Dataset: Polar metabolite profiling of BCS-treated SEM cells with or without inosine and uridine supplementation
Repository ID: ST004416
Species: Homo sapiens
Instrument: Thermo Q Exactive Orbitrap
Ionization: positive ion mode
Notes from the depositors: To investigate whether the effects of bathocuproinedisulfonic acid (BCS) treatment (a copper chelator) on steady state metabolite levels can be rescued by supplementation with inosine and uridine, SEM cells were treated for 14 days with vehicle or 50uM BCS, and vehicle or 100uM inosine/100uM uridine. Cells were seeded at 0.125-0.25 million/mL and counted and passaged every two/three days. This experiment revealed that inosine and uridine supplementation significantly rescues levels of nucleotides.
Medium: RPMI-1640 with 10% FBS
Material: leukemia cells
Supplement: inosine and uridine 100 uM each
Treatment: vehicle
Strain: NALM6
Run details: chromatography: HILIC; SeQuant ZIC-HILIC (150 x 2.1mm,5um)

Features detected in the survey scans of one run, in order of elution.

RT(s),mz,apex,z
535,200.164,1.5e5,-
535,401.070,1.4e5,-
535,357.038,1.3e5,-
535,264.054,1.2e5,-
535,344.227,1.2e5,-
535,512.124,1.1e5,-
536,454.118,9.6e5,1
536,301.052,8.8e5,-
536,489.114,3.7e5,-
536,488.358,2.0e5,-
536,569.146,1.9e5,-
536,410.373,1.8e5,-
536,184.110,1.6e5,-
538,584.145,6.5e5,-
538,329.061,4.7e5,-
538,336.140,3.9e5,-
538,475.048,3.2e5,-
538,446.068,2.6e5,-
538,329.048,2.5e5,-
538,426.124,2.0e5,-
538,130.011,1.5e5,-
538,199.144,1.3e5,-
538,414.104,1.1e5,-
539,261.060,5.7e5,-
539,532.385,2.9e5,-
539,130.056,2.7e5,-
539,251.095,2.1e5,-
539,444.331,1.6e5,-
539,295.211,1.5e5,-
539,396.094,1.2e5,-
540,335.058,4.9e5,-
540,298.039,4.9e5,-
540,789.618,4.2e5,-
540,184.090,3.7e5,-
540,331.065,2.7e5,-
540,462.092,1.9e5,-
540,263.049,1.6e5,-
540,202.071,1.5e5,-
540,141.066,1.3e5,-
540,270.060,1.1e5,-
540,350.326,1.0e5,-
541,302.086,7.4e5,1
541,279.071,5.0e5,-
541,130.054,4.2e5,-
541,321.064,2.7e5,-
541,256.094,2.4e5,-
541,325.043,2.4e5,-
541,347.059,1.6e5,-
541,755.139,1.4e5,-
541,412.389,9.9e4,-
542,184.084,7.7e5,-
542,576.410,2.3e5,-
542,264.047,2.2e5,-
542,198.149,2.2e5,-
542,178.159,1.8e5,-
542,450.018,1.7e5,-
542,208.169,1.6e5,-
542,207.061,1.6e5,-
542,734.567,1.6e5,-
542,491.032,1.5e5,-
542,791.152,1.5e5,-
543,649.464,3.9e5,-
543,238.092,2.4e5,-
543,114.055,2.1e5,-
543,602.156,1.8e5,-
543,164.067,1.6e5,-
543,195.076,1.1e5,-
543,172.141,9.1e4,-
544,422.035,6.3e5,-
544,350.088,3.6e5,-
544,184.092,2.6e5,-
544,460.203,2.5e5,-
544,377.166,2.1e5,-
544,297.134,1.7e5,-
544,380.099,1.4e5,-
544,426.991,1.2e5,-
544,790.620,1.0e5,-
546,625.114,9.8e5,1
546,320.108,6.6e5,-
546,308.097,3.3e5,-
546,965.098,1.8e5,-
546,312.114,1.7e5,-
546,542.116,1.4e5,-
546,328.109,9.6e4,-
547,405.009,7.2e5,-
547,166.063,3.5e5,-
547,652.051,2.1e5,-
548,98.984,6.9e5,-
548,260.052,5.9e5,-
548,428.139,2.4e5,-
548,380.167,2.4e5,-
548,184.053,1.9e5,-
548,646.043,1.5e5,-
548,270.148,1.2e5,-
548,526.431,1.1e5,-
548,413.021,1.1e5,-
548,283.175,9.9e4,-
549,126.055,4.3e5,-
549,324.058,4.2e5,-
549,148.066,1.9e5,-
549,245.194,1.9e5,-
549,114.066,1.4e5,-
549,300.201,1.3e5,-
550,421.335,8.1e5,1
550,339.344,5.8e5,-
550,229.199,3.2e5,-
550,327.007,2.2e5,-
550,394.352,1.8e5,-
550,287.087,1.7e5,-
550,188.091,1.7e5,-
551,615.153,5.9e5,-
551,187.080,3.8e5,-
551,90.091,3.4e5,-
551,139.058,2.8e5,-
551,119.085,2.4e5,-
551,323.060,2.4e5,-
551,190.071,2.3e5,-
551,148.054,2.1e5,-
551,359.101,1.5e5,-
551,445.382,1.4e5,-
553,255.064,8.5e5,-
553,757.087,5.5e5,-
553,127.039,2.0e5,-
553,340.027,1.7e5,-
553,124.039,1.3e5,-
553,145.069,1.0e5,-
554,351.092,2.0e5,-
554,347.097,1.6e5,-
554,718.573,1.4e5,-
554,202.180,1.4e5,-
554,422.109,1.4e5,-
555,244.190,8.9e5,-
555,412.089,4.2e5,-
555,166.078,4.0e5,-
555,167.068,2.4e5,-
555,417.044,2.3e5,-
555,72.044,2.3e5,-
555,524.105,1.5e5,-
555,193.159,1.5e5,-
555,411.092,1.4e5,-
555,410.128,1.4e5,-
555,182.045,1.3e5,-
555,384.093,1.3e5,-
555,813.682,1.2e5,-
555,222.097,1.2e5,-
555,371.315,1.1e5,-
556,325.076,8.7e5,-
556,184.006,8.2e5,-
556,166.077,3.5e5,-
556,173.056,3.1e5,-
556,276.118,2.8e5,-
556,166.014,2.6e5,-
556,418.118,1.9e5,-
556,197.044,1.8e5,-
556,758.088,1.4e5,-
556,330.102,1.4e5,-
556,91.054,1.3e5,-
556,298.077,1.3e5,-
556,274.055,1.1e5,-
557,307.065,8.9e5,-
557,215.055,5.5e5,-
557,301.066,4.7e5,-
557,424.088,4.5e5,-
557,227.183,2.6e5,-
557,481.099,1.7e5,-
557,97.028,1.7e5,-
557,392.118,1.6e5,-
557,167.034,1.6e5,-
557,230.175,1.5e5,-
557,200.164,1.4e5,-
558,233.065,8.0e5,-
558,263.076,7.6e5,-
558,235.092,4.6e5,-
558,285.094,3.1e5,-
558,451.119,2.5e5,-
558,123.100,1.8e5,-
558,142.050,1.6e5,-
558,190.050,1.2e5,-
558,368.118,1.1e5,-
559,324.092,8.5e5,-
559,348.069,5.1e5,-
559,386.092,4.7e5,-
559,203.066,4.2e5,-
559,427.087,3.9e5,-
559,445.098,3.8e5,-
559,187.071,3.5e5,-
559,216.050,3.5e5,-
559,490.140,3.3e5,-
559,178.071,3.2e5,-
559,193.034,2.8e5,-
559,159.029,2.1e5,-
559,380.118,2.0e5,-
559,197.055,1.7e5,-
559,283.078,1.7e5,-
559,185.056,1.4e5,-
559,438.095,1.3e5,-
561,128.034,7.6e5,-
561,245.065,5.1e5,-
561,175.023,4.8e5,-
561,164.055,3.7e5,-
